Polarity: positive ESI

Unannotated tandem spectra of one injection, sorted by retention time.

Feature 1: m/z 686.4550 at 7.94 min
686.4496:100%; 683.9713:8%; 684.4752:6%; 133.0851:4%; 89.0595:4%; 177.1118:3%; 199.1247:2%; 675.4582:2%; 221.1385:1%; 155.0975:1%; 265.1635:1%; 675.9577:1%; 243.1522:1%; 676.4644:1%

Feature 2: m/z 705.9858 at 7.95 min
703.4955:100%; 705.9861:46%; 133.0848:12%; 89.0593:8%; 697.4766:7%; 697.9739:5%; 702.4803:5%; 177.1105:5%; 675.4637:3%; 83.0862:3%; 698.4775:3%; 676.4622:3%; 87.0449:3%; 265.1708:3%

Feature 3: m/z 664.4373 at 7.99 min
664.4368:100%; 661.9595:7%; 662.4620:6%; 133.0852:2%; 653.4471:2%; 89.0591:1%; 653.9510:1%; 144.0765:1%; 177.1118:1%; 631.4395:1%; 254.1435:1%; 221.1389:1%; 232.1278:1%; 631.9354:1%

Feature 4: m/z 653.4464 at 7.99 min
89.0596:100%; 133.0851:97%; 650.4125:91%; 651.4327:78%; 650.9114:75%; 210.1168:65%; 358.2707:63%; 653.4487:63%; 254.1413:56%; 177.1125:47%; 232.1298:38%; 311.2940:35%; 188.1046:34%; 377.2184:28%

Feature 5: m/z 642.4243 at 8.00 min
642.4245:100%; 639.9476:7%; 640.4470:6%; 631.4354:2%; 631.9337:2%; 133.0852:1%; 177.1114:1%; 89.0602:1%; 221.1382:1%; 632.4340:1%; 254.1432:1%

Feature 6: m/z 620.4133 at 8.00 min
620.4108:100%; 540.0059:5%; 617.9326:5%; 618.4351:4%; 133.0849:3%; 89.0600:3%; 177.1109:3%; 393.9694:3%; 477.9896:3%; 558.0145:2%; 475.9956:2%; 221.1380:2%; 609.9224:2%; 331.9530:2%

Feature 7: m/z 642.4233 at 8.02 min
642.4245:100%; 639.9487:5%; 640.4447:4%; 133.0841:2%; 89.0603:2%; 631.4307:2%; 177.1124:2%; 254.1383:1%; 631.9329:1%; 609.4154:1%; 609.9207:1%; 232.1369:1%; 166.0909:1%; 276.1579:1%

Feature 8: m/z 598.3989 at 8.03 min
598.3983:100%; 595.9195:5%; 596.4213:4%; 177.1125:3%; 587.4088:3%; 89.0595:3%; 133.0847:3%; 587.9076:2%; 221.1382:1%; 199.1252:1%; 461.2639:1%; 588.4077:1%; 243.1528:1%; 188.1028:1%

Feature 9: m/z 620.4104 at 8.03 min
620.4109:100%; 540.0059:9%; 617.9304:5%; 618.4346:5%; 393.9690:4%; 477.9884:4%; 475.9933:4%; 331.9529:4%; 558.0162:3%; 413.9775:3%; 133.0864:3%; 455.9868:3%; 289.9408:2%; 269.9362:2%

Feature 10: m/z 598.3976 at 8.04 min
598.3976:100%; 595.9214:5%; 596.4227:4%; 587.4070:3%; 89.0595:2%; 587.9120:2%; 133.0865:2%; 177.1110:1%; 461.2653:1%; 232.1297:1%; 221.1400:1%; 166.0904:1%; 254.1441:1%; 188.1027:1%

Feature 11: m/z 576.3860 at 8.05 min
576.3844:100%; 133.0851:3%; 177.1109:3%; 89.0603:3%; 573.9072:3%; 574.4102:2%; 565.3947:2%; 565.8965:2%; 221.1370:1%; 199.1238:1%; 439.2545:1%; 210.1164:1%; 188.1031:1%; 243.1512:1%

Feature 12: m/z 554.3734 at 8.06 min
554.3714:100%; 89.0599:6%; 133.0845:5%; 177.1115:3%; 552.3968:3%; 543.8842:2%; 199.1250:2%; 221.1379:2%; 551.8941:2%; 543.3792:2%; 102.0669:1%; 155.0988:1%; 417.2380:1%; 124.0793:1%

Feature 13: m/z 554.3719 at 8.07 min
554.3719:100%; 551.8937:3%; 543.3821:2%; 552.3942:2%; 133.0848:2%; 177.1111:2%; 89.0595:2%; 543.8820:2%; 188.1035:1%; 417.2377:1%; 232.1305:1%; 166.0900:1%; 221.1381:1%; 210.1155:1%

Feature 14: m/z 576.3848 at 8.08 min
576.3842:100%; 573.9081:3%; 574.4083:2%; 565.8922:2%; 89.0593:2%; 574.3691:2%; 166.0900:2%; 177.1116:1%; 133.0850:1%; 298.1669:1%; 188.1044:1%; 565.3965:1%; 543.3773:1%; 232.1299:1%

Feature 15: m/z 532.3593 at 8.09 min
532.3580:100%; 89.0596:3%; 177.1124:3%; 133.0852:3%; 521.8727:2%; 529.8790:2%; 521.3666:1%; 155.0978:1%; 395.2257:1%; 530.3799:1%; 221.1395:1%; 395.7276:1%; 166.0885:1%; 199.1244:1%

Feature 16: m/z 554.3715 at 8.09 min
554.3716:100%; 89.0594:2%; 543.3797:1%; 552.3960:1%; 551.8939:1%; 177.1099:1%; 417.2401:1%; 133.0852:1%; 543.8750:1%; 232.1292:1%; 551.3840:1%; 188.1034:1%; 552.3434:1%; 254.1424:1%

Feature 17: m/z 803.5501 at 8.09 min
803.5491:100%; 603.3734:1%; 631.4019:1%; 801.5369:1%

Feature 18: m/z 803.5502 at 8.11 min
803.5493:100%; 801.5432:1%; 575.3386:1%; 631.4017:1%; 603.3734:1%; 227.2057:1%

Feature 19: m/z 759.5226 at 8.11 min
759.5234:100%; 559.3428:1%

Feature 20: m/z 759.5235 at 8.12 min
759.5224:100%; 587.3764:1%; 559.3408:1%; 757.5154:1%

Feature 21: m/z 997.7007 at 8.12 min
997.7000:100%; 993.6715:4%; 994.6722:2%; 993.7496:2%; 995.6801:1%; 994.7388:1%; 177.1116:1%

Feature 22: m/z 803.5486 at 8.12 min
803.5481:100%; 575.3394:1%; 659.4308:1%; 256.2378:1%; 801.5496:1%

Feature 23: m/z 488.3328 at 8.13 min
488.3319:100%; 89.0590:3%; 133.0864:3%; 177.1103:2%; 351.2005:1%; 477.3439:1%; 221.1394:1%; 155.0998:1%; 124.0807:1%; 362.2202:1%; 199.1255:1%; 210.1164:1%; 188.1021:1%; 477.8412:1%

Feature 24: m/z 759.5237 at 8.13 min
759.5230:100%; 758.0222:1%; 531.3118:1%; 757.5310:1%; 559.3417:1%

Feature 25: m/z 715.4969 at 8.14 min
715.4967:100%; 515.3198:1%

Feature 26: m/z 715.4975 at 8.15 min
715.4975:100%; 543.3519:1%; 515.3185:1%

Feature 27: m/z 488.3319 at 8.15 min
488.3322:100%; 177.1111:2%; 233.1136:2%; 210.1168:2%; 133.0836:1%; 89.0582:1%; 351.1982:1%; 478.3528:1%; 143.1022:1%; 188.1040:1%; 485.8974:1%; 326.3148:1%; 221.1431:1%; 351.7364:1%

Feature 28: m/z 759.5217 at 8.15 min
759.5229:100%; 758.0200:2%; 757.5143:1%; 531.3163:1%; 587.3736:1%

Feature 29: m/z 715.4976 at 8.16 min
715.4967:100%; 515.3207:1%

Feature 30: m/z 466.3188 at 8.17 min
466.3210:100%; 310.3106:11%; 463.4197:6%; 89.0599:6%; 464.4265:6%; 102.0647:4%; 282.2737:3%; 133.0921:3%; 155.0988:3%; 210.1250:2%; 194.1340:2%; 211.1824:2%; 87.0449:2%; 463.3537:2%

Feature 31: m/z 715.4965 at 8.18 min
715.4975:100%; 543.3513:1%

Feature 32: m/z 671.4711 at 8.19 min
671.4703:100%; 671.5807:1%

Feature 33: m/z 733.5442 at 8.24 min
733.5435:100%; 731.4709:2%

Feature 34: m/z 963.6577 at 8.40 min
963.6588:100%; 227.2052:1%; 959.6488:1%; 960.6821:1%; 961.6478:1%; 228.2100:1%; 763.4890:1%; 960.7314:1%

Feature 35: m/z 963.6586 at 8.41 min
963.6585:100%; 763.4900:1%; 959.6937:1%; 764.4755:1%; 961.6095:1%; 960.6989:1%; 228.2055:1%

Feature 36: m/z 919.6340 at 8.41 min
919.6334:100%; 227.1981:2%; 719.4572:2%; 917.6583:1%; 720.4599:1%; 489.3625:1%; 429.3645:1%; 916.6014:1%; 916.6757:1%

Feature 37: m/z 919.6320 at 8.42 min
919.6342:100%; 719.4523:1%; 917.6360:1%; 227.1980:1%; 915.6677:1%; 915.6281:1%; 916.6813:1%

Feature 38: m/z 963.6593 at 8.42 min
963.6592:100%; 763.4775:2%; 227.1994:1%; 764.4861:1%; 959.6946:1%

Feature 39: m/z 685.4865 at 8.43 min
685.4866:100%; 683.4999:3%; 355.0681:3%; 371.1015:3%; 266.9984:2%; 223.0673:2%; 281.0523:2%; 372.1080:1%; 429.0902:1%; 225.0450:1%; 445.1237:1%; 373.0965:1%; 228.1985:1%; 682.5056:1%

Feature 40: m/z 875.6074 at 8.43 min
875.6073:100%; 451.3562:5%; 675.4276:2%; 452.3532:1%; 873.6083:1%; 228.2039:1%; 676.4356:1%; 227.1996:1%; 873.6749:1%; 873.5251:1%; 871.6553:1%; 515.4362:1%; 872.0618:1%; 871.5633:1%

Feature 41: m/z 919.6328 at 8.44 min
919.6321:100%; 719.4512:2%; 720.4536:1%; 227.1990:1%; 915.6808:1%

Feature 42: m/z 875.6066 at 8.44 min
875.6066:100%; 675.4307:1%; 451.3492:1%; 227.2015:1%; 676.4331:1%; 873.6016:1%; 871.6299:1%

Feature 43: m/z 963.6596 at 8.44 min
963.6594:100%; 959.7059:1%; 227.2008:1%; 763.4622:1%; 763.4893:1%; 429.3616:1%; 961.6639:1%

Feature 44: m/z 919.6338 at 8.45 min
919.6324:100%; 719.4577:2%; 915.6718:1%

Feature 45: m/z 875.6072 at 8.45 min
875.6063:100%; 675.4270:1%; 227.2012:1%

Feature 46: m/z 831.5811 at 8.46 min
831.5798:100%; 631.4109:2%; 184.0810:1%; 597.9917:1%; 829.5887:1%; 828.5614:1%; 632.3994:1%; 827.5459:1%; 829.4542:1%; 155.1068:1%; 829.4897:1%; 830.0771:1%; 816.5820:1%; 292.2105:1%

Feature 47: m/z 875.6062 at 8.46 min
875.6060:100%; 675.4288:1%; 227.1992:1%

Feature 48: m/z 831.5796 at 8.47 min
831.5799:100%; 631.4067:2%; 227.1970:1%; 829.5715:1%

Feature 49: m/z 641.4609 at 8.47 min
641.4604:100%; 639.4957:2%; 638.4512:1%; 639.4139:1%; 423.3273:1%; 147.1131:1%; 462.3439:1%; 204.1534:1%; 364.2450:1%; 497.3048:1%; 637.1282:1%; 639.3542:1%; 153.0561:1%; 606.4781:1%

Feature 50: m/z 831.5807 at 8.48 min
831.5798:100%; 631.4041:1%; 827.6333:1%

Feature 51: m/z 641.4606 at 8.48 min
641.4600:100%; 639.4437:2%; 191.1056:1%; 318.7179:1%; 418.8496:1%

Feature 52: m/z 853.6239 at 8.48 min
227.2003:100%; 228.2045:13%; 853.6263:12%; 255.2319:4%; 229.2083:4%; 133.0856:4%; 171.1374:3%; 199.1704:2%; 851.5856:2%; 177.1118:2%; 189.1122:2%

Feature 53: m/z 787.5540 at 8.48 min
787.5544:100%; 227.2039:1%; 587.3773:1%; 785.5674:1%; 783.5578:1%; 785.4945:1%; 588.3845:1%; 617.4294:1%; 184.0763:1%; 375.2083:1%; 195.1423:1%; 334.2080:1%; 337.2384:1%; 237.1226:1%

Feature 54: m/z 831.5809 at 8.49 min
831.5806:100%; 631.4017:1%

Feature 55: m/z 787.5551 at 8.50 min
787.5549:100%; 587.3729:2%; 227.1970:1%; 785.5571:1%; 588.3700:1%

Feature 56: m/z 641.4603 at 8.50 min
641.4598:100%; 639.4427:2%; 461.3449:1%; 639.5427:1%; 116.0478:1%; 457.2223:1%; 237.2278:1%; 423.4008:1%; 638.5179:1%; 379.2640:1%; 497.2280:1%; 235.2117:1%; 441.2793:1%; 184.8911:1%

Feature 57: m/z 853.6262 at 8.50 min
227.1996:100%; 228.2062:14%; 853.6206:11%; 255.2327:9%; 133.0859:5%; 199.1693:5%; 177.1124:5%; 283.2672:5%; 849.6049:3%; 89.0647:2%; 171.1408:2%; 571.4529:2%; 215.1336:2%; 233.1755:2%

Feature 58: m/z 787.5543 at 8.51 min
787.5545:100%; 587.3765:2%

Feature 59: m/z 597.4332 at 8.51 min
597.4346:100%; 595.5519:3%; 260.2389:3%; 560.5157:2%; 280.2621:2%; 326.2994:2%; 411.3609:2%; 341.3119:2%; 358.3107:1%; 387.2755:1%; 542.4940:1%; 145.1043:1%; 131.0838:1%; 343.2262:1%

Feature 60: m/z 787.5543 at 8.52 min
787.5542:100%; 587.3754:1%

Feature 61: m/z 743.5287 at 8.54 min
743.5279:100%; 543.3511:1%

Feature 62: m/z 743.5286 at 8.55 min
743.5283:100%; 543.3503:1%

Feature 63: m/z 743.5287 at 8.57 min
743.5281:100%; 543.3493:1%

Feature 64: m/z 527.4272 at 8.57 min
527.4284:100%; 525.4071:4%; 199.1632:3%; 190.8982:3%; 96.0860:2%; 123.0392:2%; 225.1592:2%; 129.0410:2%; 227.2124:2%; 369.1626:2%; 479.4968:2%; 525.4453:2%; 203.1049:2%; 316.2178:2%

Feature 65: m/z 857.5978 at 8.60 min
857.5969:100%; 227.1964:5%; 575.3326:3%; 302.2131:3%; 186.1253:3%; 854.6151:3%; 505.3512:2%; 309.2751:2%; 855.5903:2%; 175.1281:2%; 425.2273:2%; 779.5051:2%; 855.5445:2%; 854.5475:2%

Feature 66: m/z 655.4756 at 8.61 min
655.4758:100%; 653.4882:1%; 455.2967:1%; 413.3920:1%

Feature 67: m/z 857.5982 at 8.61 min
857.5954:100%; 441.3011:6%; 309.2808:2%; 353.2403:2%; 517.3896:2%; 175.1289:2%; 81.0367:2%; 331.7324:2%; 575.3453:2%; 215.1508:1%; 448.3116:1%; 853.5703:1%; 855.5905:1%; 854.6071:1%

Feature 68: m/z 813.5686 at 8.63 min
813.5685:100%; 811.5588:3%; 184.0702:2%; 227.1985:2%; 669.4559:1%; 809.5781:1%; 187.1145:1%; 140.0810:1%; 360.2844:1%; 805.1009:1%; 795.6205:1%; 555.4156:1%; 811.0285:1%; 117.0878:1%

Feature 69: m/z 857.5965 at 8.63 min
857.5982:100%; 853.6087:5%; 855.6101:4%; 854.6479:3%; 441.3000:3%; 855.3381:3%; 273.1881:3%; 101.0992:2%; 855.5622:2%; 186.1311:2%; 184.0949:2%; 302.2041:2%; 506.3398:1%; 665.4056:1%

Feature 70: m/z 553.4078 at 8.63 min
553.4062:100%; 255.2459:3%; 550.6173:3%; 550.5018:2%; 418.3527:2%; 533.4803:2%; 551.6315:2%; 123.0435:2%; 138.0560:2%; 538.7939:2%; 128.0004:2%; 215.1473:2%; 550.4660:2%; 115.0375:2%

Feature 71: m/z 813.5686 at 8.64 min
813.5706:100%; 184.0761:3%; 811.5825:2%; 669.4534:1%; 275.1653:1%; 309.2802:1%; 811.5170:1%; 655.4781:1%; 386.2566:1%; 228.2201:1%; 143.1016:1%; 161.1349:1%; 810.6015:1%; 211.1293:1%

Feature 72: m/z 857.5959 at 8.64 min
857.5963:100%; 157.1123:3%; 302.2080:3%; 854.6516:3%; 175.1105:2%; 723.4843:2%; 441.3015:2%; 549.3899:2%; 179.1053:2%; 446.2541:2%; 437.3510:2%; 359.2573:2%; 188.9952:2%; 373.2070:2%

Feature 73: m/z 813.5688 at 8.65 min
813.5702:100%; 531.3107:2%; 811.5564:1%; 809.5684:1%; 532.3076:1%; 184.0781:1%; 509.3827:1%; 367.0529:1%; 669.4609:1%; 810.6172:1%; 811.9241:1%; 275.2158:1%; 810.5486:1%; 575.5602:1%

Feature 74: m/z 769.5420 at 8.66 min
769.5438:100%; 767.5334:4%; 227.1986:2%; 767.5754:2%; 283.2556:2%; 625.4353:1%; 171.1364:1%; 626.4571:1%; 712.8127:1%; 487.2761:1%; 199.0888:1%; 487.3058:1%; 597.4070:1%; 727.5561:1%

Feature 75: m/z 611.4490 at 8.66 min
611.4512:100%; 609.4638:2%; 608.5167:2%; 313.2664:1%; 233.1739:1%; 608.4511:1%; 165.0891:1%; 189.1614:1%; 432.7503:1%; 358.2172:1%; 609.3820:1%; 85.0998:1%; 93.0689:1%; 127.1101:1%

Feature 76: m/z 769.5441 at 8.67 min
769.5435:100%; 767.5614:1%; 767.5074:1%; 766.5316:1%; 765.5289:1%; 748.5590:1%; 487.2764:1%; 501.2831:1%; 364.1516:1%; 489.3203:1%; 324.2998:1%; 411.3614:1%; 425.3834:1%; 528.4163:1%

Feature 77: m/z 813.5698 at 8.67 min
813.5681:100%; 811.5333:3%; 809.5907:2%; 810.6035:2%; 652.5951:2%; 669.4545:2%; 809.6293:2%; 645.4702:1%; 171.0679:1%; 227.1530:1%; 257.1358:1%; 389.2598:1%; 604.3603:1%; 427.1919:1%

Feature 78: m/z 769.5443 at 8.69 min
769.5433:100%; 767.5535:1%; 767.5878:1%; 625.4323:1%; 171.1364:1%; 493.3380:1%; 299.1175:1%; 283.2643:1%; 487.3066:1%; 367.2171:1%; 523.2763:1%; 766.5847:1%; 581.4097:1%; 592.4007:1%

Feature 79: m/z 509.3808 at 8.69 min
509.3839:100%; 354.3333:9%; 507.4434:5%; 241.2017:4%; 253.1362:3%; 85.0993:2%; 167.1503:2%; 223.1464:2%; 464.2242:2%; 293.1462:2%; 491.4748:2%; 187.1507:2%; 223.0844:2%; 435.3396:2%

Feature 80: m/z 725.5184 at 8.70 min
725.5176:100%; 723.5580:2%; 722.4975:2%; 721.5004:2%; 329.2283:1%; 227.1981:1%; 723.4834:1%; 171.1404:1%; 443.2511:1%; 691.4644:1%; 667.4422:1%; 645.9677:1%; 512.4202:1%; 267.2051:1%

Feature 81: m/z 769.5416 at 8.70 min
769.5403:100%; 767.5530:3%; 767.4659:2%; 625.4319:1%; 443.2540:1%; 283.0912:1%; 161.0950:1%; 213.1747:1%; 424.4052:1%; 322.2148:1%; 293.2094:1%; 461.3083:1%; 767.6192:1%; 237.1141:1%

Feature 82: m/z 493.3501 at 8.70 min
493.3474:100%; 328.2519:10%; 349.2330:9%; 327.2666:8%; 196.1440:5%; 402.2413:5%; 143.1086:4%; 132.0999:4%; 169.0902:4%; 313.6864:4%; 491.3948:4%; 123.0406:3%; 149.1346:3%; 390.2701:3%

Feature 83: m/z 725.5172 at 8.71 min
725.5172:100%; 722.4926:2%; 723.5191:2%; 723.4037:1%; 123.1137:1%; 227.1969:1%; 217.2001:1%; 294.2191:1%; 722.7949:1%; 722.5496:1%; 444.2714:1%; 661.4783:1%; 321.1435:1%; 380.3265:1%

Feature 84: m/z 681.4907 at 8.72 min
681.4914:100%; 227.2012:5%; 679.4469:5%; 678.4606:4%; 679.4924:4%; 607.9188:4%; 368.3244:3%; 164.1064:2%; 369.3255:2%; 561.3968:2%; 679.3861:2%; 552.4012:2%; 166.1306:2%; 256.2339:2%

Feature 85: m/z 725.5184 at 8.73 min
725.5187:100%; 723.5151:3%; 722.4911:2%; 223.0931:1%; 469.3430:1%; 721.9931:1%; 723.4642:1%; 133.0863:1%; 329.1779:1%; 345.7219:1%; 672.7891:1%; 228.2062:1%; 426.2787:1%; 493.3407:1%

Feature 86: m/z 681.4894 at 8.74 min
681.4921:100%; 679.5090:5%; 679.4579:3%; 217.1927:2%; 177.1083:2%; 227.1995:2%; 520.4131:2%; 343.2253:2%; 661.5795:2%; 679.5568:2%; 629.5421:2%; 99.0488:2%; 292.2674:2%; 293.2073:2%

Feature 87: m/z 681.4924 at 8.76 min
681.4910:100%; 678.4769:10%; 679.4792:6%; 679.4370:5%; 199.1566:3%; 238.0308:3%; 679.7728:3%; 496.3223:2%; 383.2879:2%; 110.1079:2%; 353.2192:2%; 310.3127:2%; 444.3576:2%; 623.4230:2%

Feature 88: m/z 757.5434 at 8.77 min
757.5457:100%; 228.1996:2%; 753.5441:2%; 557.3683:2%; 755.5596:2%; 754.5744:2%; 177.1159:2%; 754.6143:1%; 754.4847:1%; 755.4969:1%; 227.2008:1%; 501.2783:1%; 261.1444:1%; 267.1194:1%

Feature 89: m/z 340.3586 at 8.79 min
340.3589:100%; 257.2462:24%; 338.3449:11%; 281.3284:7%; 85.1048:6%; 137.0583:6%; 116.1090:5%; 325.1856:5%; 193.0878:4%; 260.8232:4%; 321.1996:4%; 127.1473:4%; 257.2834:4%; 321.2426:4%

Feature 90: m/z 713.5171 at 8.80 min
713.5171:100%; 711.5425:4%; 711.4742:4%; 219.1327:3%; 117.0906:3%; 711.5847:2%; 445.2135:2%; 385.1935:2%; 359.1935:2%; 394.2865:2%; 485.3006:2%; 353.2093:2%; 624.4000:2%; 173.0767:2%

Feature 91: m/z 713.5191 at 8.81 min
713.5177:100%; 710.5549:1%; 711.5361:1%; 710.4562:1%; 410.2522:1%; 692.9515:1%; 711.4594:1%; 711.5746:1%; 671.0623:1%; 709.5274:1%; 275.1205:1%; 175.1313:1%; 205.1217:1%; 547.4888:1%
